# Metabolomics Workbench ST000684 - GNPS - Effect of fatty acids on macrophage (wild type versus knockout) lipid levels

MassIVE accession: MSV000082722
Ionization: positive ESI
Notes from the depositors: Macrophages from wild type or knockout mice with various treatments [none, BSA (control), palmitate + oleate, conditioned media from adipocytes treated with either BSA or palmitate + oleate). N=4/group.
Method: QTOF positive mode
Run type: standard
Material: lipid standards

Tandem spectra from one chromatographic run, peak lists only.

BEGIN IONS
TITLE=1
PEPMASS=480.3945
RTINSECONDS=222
88.113 57
89.073 2
89.116 18
90.093 2
90.118 2
149.020 1
167.992 13
239.149 2
301.143 1
332.214 1
371.108 1
392.293 1
414.267 2
420.318 1
439.311 4
439.328 2
445.325 1
462.246 6
462.441 1
463.362 2
463.400 12
480.392 100
END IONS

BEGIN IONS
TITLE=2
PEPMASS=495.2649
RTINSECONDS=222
217.103 2
301.140 3
374.937 2
413.264 100
435.009 1
477.242 3
478.299 1
495.264 27
END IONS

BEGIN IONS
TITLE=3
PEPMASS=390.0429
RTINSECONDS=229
69.075 5
88.114 8
112.046 10
129.054 15
130.059 10
131.061 8
149.023 15
167.035 10
227.193 5
242.180 6
279.158 14
280.172 5
281.247 6
336.325 7
349.053 5
355.258 10
355.284 25
355.303 8
372.311 11
373.188 7
373.253 8
373.320 100
END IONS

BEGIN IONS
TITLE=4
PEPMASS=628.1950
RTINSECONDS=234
73.048 2
149.044 1
207.031 6
223.063 23
241.074 3
266.999 18
281.051 17
297.083 7
324.990 1
341.018 16
355.069 87
355.212 2
371.100 100
389.110 2
429.088 15
439.342 1
445.119 28
453.356 4
593.156 8
611.166 5
628.191 82
END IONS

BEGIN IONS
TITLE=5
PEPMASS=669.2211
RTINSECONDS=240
59.063 14
88.112 4
279.090 18
279.110 4
285.179 3
388.206 3
391.325 3
413.266 9
414.241 3
460.908 4
502.920 3
519.212 3
522.381 6
522.428 4
562.933 3
564.946 7
609.074 3
609.288 3
652.394 14
652.473 23
652.511 3
669.220 100
END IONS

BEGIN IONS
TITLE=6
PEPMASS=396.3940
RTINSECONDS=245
59.063 100
88.113 2
102.129 1
118.088 2
118.124 3
151.030 1
154.027 1
172.041 2
197.127 1
229.968 1
284.168 2
295.194 3
303.306 1
313.172 2
338.331 2
338.348 2
351.334 2
355.191 1
361.359 4
379.321 4
379.367 2
396.394 99
END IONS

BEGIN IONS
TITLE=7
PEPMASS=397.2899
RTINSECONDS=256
59.063 17
60.065 2
88.112 1
119.026 2
149.023 1
155.030 12
173.042 14
216.953 2
256.965 1
276.939 1
285.168 15
296.195 1
321.322 1
338.181 1
338.340 12
339.338 1
352.362 2
378.994 1
379.297 2
379.353 1
380.366 1
397.294 100
END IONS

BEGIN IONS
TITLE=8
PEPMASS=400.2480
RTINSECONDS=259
59.063 2
74.098 1
88.076 2
88.113 100
175.015 2
199.070 2
200.076 1
299.156 1
300.169 3
311.293 4
340.352 2
341.088 2
365.229 2
365.345 3
382.306 2
383.221 1
383.306 5
383.351 5
400.249 81
END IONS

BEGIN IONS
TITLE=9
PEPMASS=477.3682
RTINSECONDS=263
59.063 20
86.073 3
87.092 1
88.114 3
149.021 3
167.033 1
199.115 1
301.146 4
365.179 1
376.286 1
391.281 4
436.305 2
436.321 1
442.313 2
442.335 2
442.353 1
459.367 1
460.282 8
477.366 100
END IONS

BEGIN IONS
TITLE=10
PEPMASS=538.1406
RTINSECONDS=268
147.065 2
148.116 1
207.031 35
223.063 78
225.047 1
265.019 4
281.051 100
297.082 15
299.062 16
326.969 2
341.019 2
415.036 5
431.074 2
480.253 4
497.270 3
497.298 2
503.105 10
520.394 1
521.119 46
521.389 7
521.426 2
538.144 65
END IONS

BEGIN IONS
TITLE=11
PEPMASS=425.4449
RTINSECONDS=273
88.072 5
88.079 6
88.114 100
102.129 7
137.023 6
149.021 7
155.033 5
172.981 6
239.151 12
240.155 13
327.285 6
338.095 5
347.350 5
365.322 5
407.271 5
407.367 5
407.395 6
408.299 6
408.337 22
408.358 4
408.402 5
425.444 43
END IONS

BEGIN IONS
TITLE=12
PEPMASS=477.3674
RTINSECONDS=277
59.063 27
86.073 2
149.023 2
301.144 2
391.279 3
416.987 1
436.308 2
442.329 4
459.412 1
460.280 6
460.337 1
477.366 100
END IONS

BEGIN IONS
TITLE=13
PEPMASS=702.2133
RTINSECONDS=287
73.048 1
147.065 1
149.044 1
207.031 3
223.063 10
266.998 8
281.051 13
297.082 8
315.093 3
341.017 20
355.069 46
371.100 49
415.038 1
429.087 37
445.118 39
463.129 2
503.106 1
519.138 3
651.147 2
667.175 12
685.184 2
702.211 100
END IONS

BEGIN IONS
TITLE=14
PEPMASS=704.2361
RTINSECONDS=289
223.064 30
266.997 19
281.051 25
283.049 18
297.083 17
299.080 14
341.018 38
342.018 21
343.014 39
355.068 75
356.068 49
357.067 99
371.102 78
372.104 44
373.100 100
429.089 41
430.091 31
431.087 86
445.118 40
446.118 24
447.118 98
669.175 62
END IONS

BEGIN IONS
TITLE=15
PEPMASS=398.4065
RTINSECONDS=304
59.063 92
88.113 5
119.026 3
155.032 4
156.035 5
173.041 7
174.047 2
256.958 3
285.169 5
286.171 6
338.338 9
338.352 3
338.969 5
340.357 45
363.215 2
363.323 2
380.288 3
381.252 4
381.285 3
381.336 4
381.370 17
398.411 100
END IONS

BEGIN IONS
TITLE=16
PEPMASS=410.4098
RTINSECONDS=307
59.063 34
71.087 4
72.090 2
86.097 2
88.112 2
113.133 2
132.139 21
149.023 48
150.026 49
151.029 31
167.035 5
168.036 6
169.039 7
262.150 2
263.155 2
280.163 6
281.165 9
352.357 5
392.292 2
393.291 84
393.363 3
410.410 100
END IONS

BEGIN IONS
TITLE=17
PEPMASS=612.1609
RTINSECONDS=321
207.033 13
223.065 21
265.024 2
267.000 7
281.050 77
283.269 2
297.084 45
299.061 7
301.136 4
355.071 74
371.105 8
373.075 6
487.058 3
505.087 2
567.929 2
577.433 2
595.131 15
595.153 5
595.418 2
595.452 3
595.480 3
612.163 100
END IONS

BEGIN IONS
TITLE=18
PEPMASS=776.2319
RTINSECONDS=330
147.065 1
149.045 1
207.032 2
221.084 1
223.064 5
266.999 5
281.051 13
297.083 5
326.969 1
341.019 11
355.070 30
371.101 33
389.112 2
415.037 2
429.089 16
445.120 17
503.108 12
519.139 4
725.163 1
741.195 13
776.231 100
END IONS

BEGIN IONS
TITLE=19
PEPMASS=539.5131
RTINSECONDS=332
59.063 13
88.113 32
149.096 6
182.118 2
189.091 3
191.110 7
206.121 2
208.129 5
235.113 3
252.127 5
261.108 10
270.134 3
301.135 4
435.864 2
436.775 2
452.414 7
479.344 2
495.309 6
521.417 5
522.412 39
522.460 2
539.515 100
END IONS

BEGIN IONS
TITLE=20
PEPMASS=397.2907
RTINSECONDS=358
59.063 6
88.113 1
118.125 1
119.027 6
149.023 1
155.031 7
173.042 12
216.947 2
256.962 2
266.957 1
279.160 1
285.167 12
338.342 2
352.358 3
379.302 1
397.292 100
END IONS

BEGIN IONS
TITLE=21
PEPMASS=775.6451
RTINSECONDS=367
184.073 21
699.578 1
717.587 100
775.640 18
END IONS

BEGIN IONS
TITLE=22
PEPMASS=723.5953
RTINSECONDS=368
510.520 2
516.514 1
534.521 1
540.533 12
664.526 27
723.597 100
END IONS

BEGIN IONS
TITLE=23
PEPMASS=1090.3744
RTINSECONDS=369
540.543 2
556.501 3
557.536 6
665.535 3
680.507 16
680.531 7
681.492 10
681.505 6
723.553 3
723.595 21
723.618 3
724.613 15
739.572 100
740.542 6
740.578 25
740.612 6
741.579 3
741.601 5
970.437 4
1030.498 4
1059.530 4
1090.383 84
END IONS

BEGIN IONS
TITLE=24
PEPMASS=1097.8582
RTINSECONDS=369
556.498 1
556.525 4
680.485 10
680.527 6
681.473 1
681.502 2
681.544 1
723.585 1
737.224 1
739.573 100
740.571 13
755.539 1
1078.612 2
1097.864 51
END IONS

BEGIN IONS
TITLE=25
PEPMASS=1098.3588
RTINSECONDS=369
104.110 2
554.737 1
556.487 4
556.518 9
557.495 4
680.480 7
680.509 8
681.478 3
681.512 13
682.474 2
739.574 100
740.572 61
740.635 3
741.566 2
741.603 4
1036.417 3
1038.460 7
1067.672 2
1068.599 4
1098.363 84
END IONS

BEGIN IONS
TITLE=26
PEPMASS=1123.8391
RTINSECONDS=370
556.504 12
557.525 7
680.479 16
680.515 8
739.542 15
739.575 93
740.571 32
740.604 20
741.589 37
780.565 3
824.545 6
1001.966 3
1061.770 24
1062.457 10
1062.518 7
1094.005 31
1106.749 17
1123.840 100
END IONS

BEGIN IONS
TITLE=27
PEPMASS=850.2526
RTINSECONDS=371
147.065 1
207.031 1
221.084 1
223.063 3
266.999 5
281.050 10
297.082 4
341.017 11
355.069 42
371.101 31
389.111 1
415.036 2
429.087 16
445.119 20
463.129 1
503.105 6
519.136 4
577.124 3
593.153 1
799.177 1
815.212 18
850.249 100
END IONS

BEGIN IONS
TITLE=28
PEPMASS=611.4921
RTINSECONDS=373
59.063 10
283.261 1
284.262 1
285.165 5
301.138 4
311.306 2
333.236 2
355.061 1
356.061 6
387.110 5
443.173 7
444.930 2
491.252 2
499.236 25
499.264 6
551.368 1
551.858 1
553.338 3
555.298 19
567.253 3
594.479 2
611.499 100
END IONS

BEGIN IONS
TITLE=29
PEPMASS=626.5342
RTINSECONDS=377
133.103 2
139.113 2
147.116 2
155.111 2
157.090 2
161.130 2
165.125 2
185.116 5
197.153 3
217.142 3
225.146 2
259.202 2
277.217 33
291.233 6
295.227 47
301.137 3
309.241 52
327.252 43
591.492 10
608.516 4
609.508 100
626.533 92
END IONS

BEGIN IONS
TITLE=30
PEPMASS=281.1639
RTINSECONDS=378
66.045 1
93.033 2
94.035 2
121.029 3
122.031 3
123.036 3
149.023 54
150.026 86
151.028 100
205.084 4
206.087 9
207.093 18
221.051 1
281.168 17
END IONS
